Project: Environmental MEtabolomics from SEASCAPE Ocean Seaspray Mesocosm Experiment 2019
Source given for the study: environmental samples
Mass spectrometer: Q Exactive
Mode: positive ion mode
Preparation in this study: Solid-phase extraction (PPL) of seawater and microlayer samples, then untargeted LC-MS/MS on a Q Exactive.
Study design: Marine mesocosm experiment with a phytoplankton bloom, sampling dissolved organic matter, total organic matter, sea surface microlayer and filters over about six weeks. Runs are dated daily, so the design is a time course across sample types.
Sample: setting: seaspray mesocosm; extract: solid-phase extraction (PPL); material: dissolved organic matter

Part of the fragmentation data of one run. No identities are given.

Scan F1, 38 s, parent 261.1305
147.0124(2);147.0494(2);159.1154(4);173.0291(2);173.0950(2);175.0810(4);177.0519(2);187.0747(2);187.1107(5);190.9529(2);190.9879(12);191.0755(3);192.9847(10);201.0898(5);210.0065(3);215.1446(3);217.0916(4);219.1374(2);219.9354(7);228.0168(6);237.9042(5);242.9503(4);243.1383(5);248.9801(5);250.9777(8);256.0121(4);258.9628(16);261.1303(100)

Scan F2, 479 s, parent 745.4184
122.0711(2);745.4180(100)

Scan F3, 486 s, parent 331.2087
330.2004(1);330.2423(13);331.2086(100);331.2418(4)

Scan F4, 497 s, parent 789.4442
789.4442(100)

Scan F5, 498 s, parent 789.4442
789.4449(100)

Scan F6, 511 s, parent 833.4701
833.4712(100)

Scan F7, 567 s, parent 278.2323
218.1175(63);232.1339(78);233.1320(100);246.1123(58);260.1298(75)

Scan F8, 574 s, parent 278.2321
53.0673(21);79.1058(19);91.0540(25);109.0187(20);117.0689(27);118.9745(22);158.1031(22);191.0830(21);206.0143(36);214.0854(43);218.1200(41);230.0123(24);232.1328(57);233.1323(100);244.8070(22);246.0205(20);246.1122(53);260.1272(37);260.1635(46);263.1049(33)

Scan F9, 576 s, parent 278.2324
91.0537(59);117.0693(40);232.1369(44);233.1325(100);246.1125(38);260.1282(50);260.1655(48)

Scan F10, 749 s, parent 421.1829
139.0730(3);149.0233(40);150.0271(3);150.0912(15);189.0544(4);193.0493(13);207.0651(13);255.1564(10);305.0651(53);305.1013(68);306.0686(6);306.1050(9);421.1882(100)

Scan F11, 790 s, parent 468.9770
169.0129(23);174.0672(48);175.0750(16);186.0157(9);300.9714(5);324.0613(3);326.9513(5);327.0497(2);468.9771(100)

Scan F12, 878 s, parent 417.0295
59.0488(6);139.0727(8);155.0676(9);255.1563(100);325.0265(17);417.0289(26)

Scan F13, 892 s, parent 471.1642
69.0696(6);149.0231(100);150.0264(5);193.0493(28);199.0751(4);217.0856(25);261.1118(8);341.0652(29);359.0758(7);385.0913(6)

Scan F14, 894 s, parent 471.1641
69.0696(6);149.0232(100);150.0265(6);193.0494(27);199.0751(5);217.0857(25);261.1118(7);341.0653(29);342.0687(5);359.0758(7);385.0914(6)

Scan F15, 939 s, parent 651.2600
336.1204(64);337.1236(100);338.1260(64)

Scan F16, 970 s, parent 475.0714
139.0729(8);155.0679(5);197.1150(5);213.1100(11);255.1563(10);313.1985(100);383.0686(13);475.0718(26)

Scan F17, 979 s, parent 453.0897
74.9993(22);184.9453(4);202.9118(100);268.2633(12);269.2666(12)

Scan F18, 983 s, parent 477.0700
97.0259(5);139.0730(5);155.0677(6);213.1093(11);255.1568(12);313.1985(100);315.2042(7);383.0688(11);477.0690(19)

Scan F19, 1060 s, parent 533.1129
139.0727(12);155.0676(12);255.1568(4);271.1511(9);313.1982(20);369.2243(5);371.2399(100);441.1100(8);533.1124(15)

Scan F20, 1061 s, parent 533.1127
139.0728(10);155.0676(11);255.1561(5);271.1512(9);313.1982(20);369.2241(6);371.2399(100);441.1106(8);533.1127(15)

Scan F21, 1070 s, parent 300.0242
158.0963(100);172.1120(24);173.1198(42);205.1095(5);300.0252(8)

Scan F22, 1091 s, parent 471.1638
69.0696(6);149.0232(100);193.0494(31);199.0752(6);217.0857(27);261.1120(10);341.0654(33);359.0759(7);385.0915(8);471.1637(6)

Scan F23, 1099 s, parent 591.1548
139.0728(13);155.0679(8);197.1147(6);213.1095(10);313.1988(6);329.1934(8);371.2403(25);427.2658(7);429.2821(100);499.1517(8);591.1556(17)

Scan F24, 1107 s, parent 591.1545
139.0729(8);155.0678(10);197.1147(4);213.1097(11);313.1985(6);329.1934(8);371.2404(28);387.2350(4);407.2169(4);427.2670(6);429.2821(100);430.2857(6);499.1528(7);591.1557(14)

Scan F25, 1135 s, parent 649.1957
139.0727(15);155.0675(10);213.1097(7);255.1563(5);271.1513(10);371.2394(6);387.2346(8);429.2817(19);485.3085(7);487.3233(100);488.3268(15);557.1931(5);649.1968(15)

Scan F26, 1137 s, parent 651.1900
139.0728(12);155.0675(12);213.1089(7);255.1566(5);271.1514(8);371.2396(5);387.2347(6);429.2816(19);485.3063(7);487.3231(100);489.3290(15);557.1917(4);651.1927(13)

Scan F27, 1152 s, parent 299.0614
81.0693(32);121.1002(50);145.1004(75);157.1006(32);159.0395(32);169.1008(31);173.0951(48);177.0897(31);183.1166(42);185.0953(44);187.9680(29);197.0949(29);201.0901(45);211.1117(39);211.1476(56);223.1475(30);225.1267(84);225.1624(44);243.0990(41);243.1359(54);243.2105(57);253.1212(44);253.1953(75);271.1091(44);271.2043(100);281.1523(31);281.1877(56);285.0275(30)

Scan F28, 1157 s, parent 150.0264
65.0387(1);66.0419(1);121.0283(2);122.0316(13);150.0269(100)

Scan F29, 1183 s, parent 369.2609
119.0855(1);239.1779(1);319.2425(2);324.3276(5);327.0779(26);351.2292(1);359.9997(1);369.2610(100)

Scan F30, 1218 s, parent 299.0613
62.9176(35);99.0575(36);116.1394(34);120.0695(61);133.1003(61);145.1014(45);148.8782(43);162.1546(43);173.0953(46);190.1219(35);197.1319(45);204.0206(39);238.2118(38);239.1064(54);253.1557(39);253.1931(58);270.9708(46);281.1890(46);285.0279(100)

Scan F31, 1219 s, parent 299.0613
57.0305(43);65.0237(37);109.1007(48);118.0357(47);121.0638(77);125.8764(40);142.0484(48);145.1005(75);145.8470(44);159.1163(42);167.1828(40);194.8130(46);239.1066(47);253.1940(100);281.1521(79);281.1891(88);285.0254(83);287.9988(78);290.0120(46)

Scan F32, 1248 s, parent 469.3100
50.0515(4);53.0350(4);81.0696(5);92.9605(5);134.8635(4);149.0232(21);198.9648(18);199.9677(10);200.9593(40);217.0853(10);219.1348(4);238.2272(4);242.9543(8);244.9506(18);298.0962(4);304.2733(4);309.6973(4);311.0892(7);312.0924(9);313.0872(26);318.3022(4);329.7000(5);355.0787(5);355.1198(5);356.0821(12);357.0780(39);469.3135(100)

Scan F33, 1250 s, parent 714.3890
83.0489(19);147.1158(4);181.0258(33);189.0306(10);227.0469(11);245.0934(11);257.0570(4);283.1093(18);313.1198(55);369.1822(100);557.2056(20);613.2682(8)

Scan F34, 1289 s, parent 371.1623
51.9476(3);52.0367(3);87.0268(3);89.0589(10);91.0570(3);96.9465(4);133.0853(6);133.1509(3);135.1142(3);150.9577(3);226.0752(3);227.2102(3);259.7333(3);277.1873(3);329.1917(9);342.0441(5);345.6918(3);348.3018(3);359.9930(6);371.1639(100)

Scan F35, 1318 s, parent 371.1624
89.0589(2);119.8751(1);133.0859(2);194.1650(1);204.1505(1);261.1987(1);289.8471(2);329.1907(4);342.2238(1);342.8284(1);359.9991(2);366.7079(1);371.1630(100)

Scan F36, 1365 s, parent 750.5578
85.1007(9);185.0150(5);211.9717(4);220.8775(4);242.1107(4);290.8344(5);327.0778(100);453.2185(84);579.3594(31);647.4556(4);705.4957(7)

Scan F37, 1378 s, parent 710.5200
56.0654(4);67.0645(4);133.0944(5);247.9288(4);255.1336(5);415.6584(5);439.1989(10);440.2048(37);441.2094(29);468.9771(6);479.8046(5);495.2645(22);496.2686(99);497.2716(100);552.3273(13);553.3350(26);633.8468(4);707.7839(5)

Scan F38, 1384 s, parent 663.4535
327.0777(5);383.1406(25);439.2025(70);495.2653(100);551.3270(7)

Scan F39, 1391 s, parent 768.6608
83.0845(6);97.1002(5);126.0545(33);348.3232(13);358.3053(6);376.3206(100);483.9229(4);768.6580(12)

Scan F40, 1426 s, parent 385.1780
108.1159(6);146.1003(7);151.0718(8);211.9741(7);322.8425(7);385.1791(100)

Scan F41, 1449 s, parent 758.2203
59.9203(5);73.0462(6);91.0571(37);95.9510(5);117.0722(6);122.0462(6);147.0434(6);149.0451(21);167.0550(55);225.0418(28);227.0224(6);239.0946(33);281.0514(17);285.0088(10);292.2452(6);299.0612(100);332.2675(5);344.9749(25);355.0706(12);359.0281(57);393.7192(6);407.8667(5)

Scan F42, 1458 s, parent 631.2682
118.1318(4);142.9386(13);142.9606(4);147.9396(5);308.2852(4);311.1256(14);343.1309(100);361.1402(7)

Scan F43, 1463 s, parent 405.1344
115.9638(97);116.9832(8);127.9998(9);130.9993(12);133.9745(100);139.9993(12);140.9944(9);142.9989(11);145.0156(27);155.0356(14);155.9952(23);156.9902(34);159.0298(11);161.0090(11);166.8002(4);168.0313(8);173.0090(8);173.0455(13);174.9444(5);175.0256(4);211.0974(16);213.9309(19);229.9680(5);231.9422(24);236.9460(6);241.1082(8);326.1326(6);372.4427(4)

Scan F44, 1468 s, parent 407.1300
113.0413(6);115.9632(16);117.9592(93);129.9949(11);132.9948(9);133.9736(14);135.9049(5);135.9699(100);141.9947(6);144.9944(12);147.0103(27);155.0155(6);155.0354(5);155.9942(6);157.0313(9);157.9908(31);158.9861(31);160.0056(8);163.0047(12);171.0476(6);171.9262(6);175.0415(19);201.0577(9);213.0926(14);215.9263(24);233.9383(26);243.1033(11);263.1715(6)

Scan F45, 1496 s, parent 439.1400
191.0367(12);193.0315(52);195.0109(12);207.0130(13);207.0468(22);209.0264(36);210.0352(18);219.0475(13);220.0553(23);221.0628(49);232.0751(14);233.0627(22);233.0829(14);234.0703(87);235.0785(100);246.0914(12);247.0777(13);248.0862(77);249.0948(16);251.0733(16);275.1096(17);276.1188(21);313.0190(15);336.1631(38);411.1151(21);416.1206(32);434.1299(66);439.1367(19)

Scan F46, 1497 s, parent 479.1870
191.0364(24);202.0287(21);203.0372(22);205.0522(32);207.0321(21);222.0546(12);231.0672(12);232.0763(12);246.0914(67);247.0988(24);259.0993(14);260.1073(100);261.1165(20);273.1146(12);274.1227(50);282.9942(24);286.9886(20);288.1382(21);297.0110(19);301.0037(39);311.0251(16);315.1620(14);316.1701(29);327.0565(13);339.0581(17);395.1182(12);451.1651(21);474.1827(15)
